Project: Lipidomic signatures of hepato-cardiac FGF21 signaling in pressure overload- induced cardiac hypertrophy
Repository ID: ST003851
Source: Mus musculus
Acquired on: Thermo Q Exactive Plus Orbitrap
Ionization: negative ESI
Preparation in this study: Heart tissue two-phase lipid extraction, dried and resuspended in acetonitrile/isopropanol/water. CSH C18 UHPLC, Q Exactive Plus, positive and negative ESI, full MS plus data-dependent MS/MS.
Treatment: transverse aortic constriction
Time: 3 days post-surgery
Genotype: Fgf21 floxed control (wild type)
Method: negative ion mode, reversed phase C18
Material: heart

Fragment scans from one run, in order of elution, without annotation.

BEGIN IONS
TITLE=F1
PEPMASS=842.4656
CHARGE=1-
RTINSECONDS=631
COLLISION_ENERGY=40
78.957 98
99.924 20
114.947 19
115.919 25
141.959 26
152.995 16
167.095 11
179.891 17
196.894 48
279.233 36
283.264 48
327.234 43
344.121 12
351.012 12
387.054 12
404.998 12
464.316 16
668.423 13
705.476 14
774.551 36
782.421 29
842.469 100
END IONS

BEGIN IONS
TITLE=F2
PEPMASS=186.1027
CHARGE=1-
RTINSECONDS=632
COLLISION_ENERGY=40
91.110 3
92.995 2
99.924 4
115.919 5
116.994 5
145.075 4
158.892 4
166.992 3
170.071 21
186.103 100
END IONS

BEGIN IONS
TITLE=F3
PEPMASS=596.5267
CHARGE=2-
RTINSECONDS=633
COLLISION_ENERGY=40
84.234 9
91.461 12
97.512 9
99.026 11
99.159 10
134.990 10
170.024 10
175.709 9
208.196 9
251.239 14
268.267 11
294.279 26
425.962 11
550.521 100
823.430 13
927.724 13
END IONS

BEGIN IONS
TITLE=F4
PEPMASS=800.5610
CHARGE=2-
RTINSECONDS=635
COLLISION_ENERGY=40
110.840 3
137.798 3
140.010 10
142.775 3
151.884 3
163.015 5
196.037 5
211.631 3
229.195 5
280.236 3
283.243 16
327.233 70
472.320 6
490.333 21
800.562 100
END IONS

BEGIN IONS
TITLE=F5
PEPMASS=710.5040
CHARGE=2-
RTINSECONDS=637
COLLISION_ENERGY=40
99.924 8
115.919 100
158.974 30
462.614 4
566.837 4
619.867 4
681.170 4
END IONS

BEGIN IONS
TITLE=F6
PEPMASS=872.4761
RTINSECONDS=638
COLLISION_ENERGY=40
67.088 8
69.102 7
78.957 100
84.047 7
96.959 15
97.930 26
112.953 11
113.925 18
177.897 30
178.905 9
194.900 43
267.268 12
403.262 11
528.241 30
812.443 19
854.466 14
872.477 46
END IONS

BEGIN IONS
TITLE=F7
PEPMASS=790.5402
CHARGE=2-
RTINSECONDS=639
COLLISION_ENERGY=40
116.732 6
125.509 5
140.010 8
143.219 6
186.682 7
191.900 6
193.574 5
196.035 6
255.233 57
264.799 6
281.247 14
282.252 17
283.266 76
327.233 74
373.560 6
426.776 6
480.307 14
705.354 7
730.577 91
790.543 100
1004.674 7
1410.060 7
END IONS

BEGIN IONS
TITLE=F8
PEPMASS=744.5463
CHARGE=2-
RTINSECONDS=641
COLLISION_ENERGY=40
115.920 4
117.433 4
169.769 3
184.087 4
279.232 62
280.236 78
281.240 27
283.262 19
284.267 27
285.271 9
293.340 4
316.897 5
374.206 4
415.122 4
451.335 4
482.313 6
600.837 4
612.601 4
725.019 5
744.548 100
918.465 4
1225.477 5
END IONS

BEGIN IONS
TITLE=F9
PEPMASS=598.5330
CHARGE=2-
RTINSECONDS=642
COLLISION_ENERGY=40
93.498 27
122.849 26
137.856 27
141.662 24
160.136 26
288.951 28
352.682 26
431.941 32
552.529 100
END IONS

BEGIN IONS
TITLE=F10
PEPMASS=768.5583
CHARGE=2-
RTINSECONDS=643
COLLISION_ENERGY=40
140.011 9
161.266 4
251.320 5
279.232 69
281.249 11
283.263 6
303.235 5
304.235 6
307.266 15
309.280 91
386.134 5
402.121 5
506.327 6
768.554 100
1394.864 6
END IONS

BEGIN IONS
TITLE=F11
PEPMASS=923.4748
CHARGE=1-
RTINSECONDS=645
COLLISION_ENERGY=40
78.957 100
139.907 9
155.902 8
164.903 4
170.889 5
180.897 6
187.892 12
196.037 6
214.939 5
252.956 3
267.270 4
464.316 11
465.319 8
519.215 4
521.232 14
523.248 19
537.230 4
539.243 29
555.231 3
566.242 3
567.238 62
831.466 23
END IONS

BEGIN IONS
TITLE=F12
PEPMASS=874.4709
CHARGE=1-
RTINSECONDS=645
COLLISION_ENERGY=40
78.957 100
99.924 31
114.948 11
115.920 19
141.959 10
178.884 5
179.891 27
180.900 9
188.929 3
194.880 5
196.894 51
227.039 4
245.055 3
255.101 3
267.270 14
376.367 4
403.263 11
530.234 22
548.243 5
814.425 18
856.467 16
874.473 43
END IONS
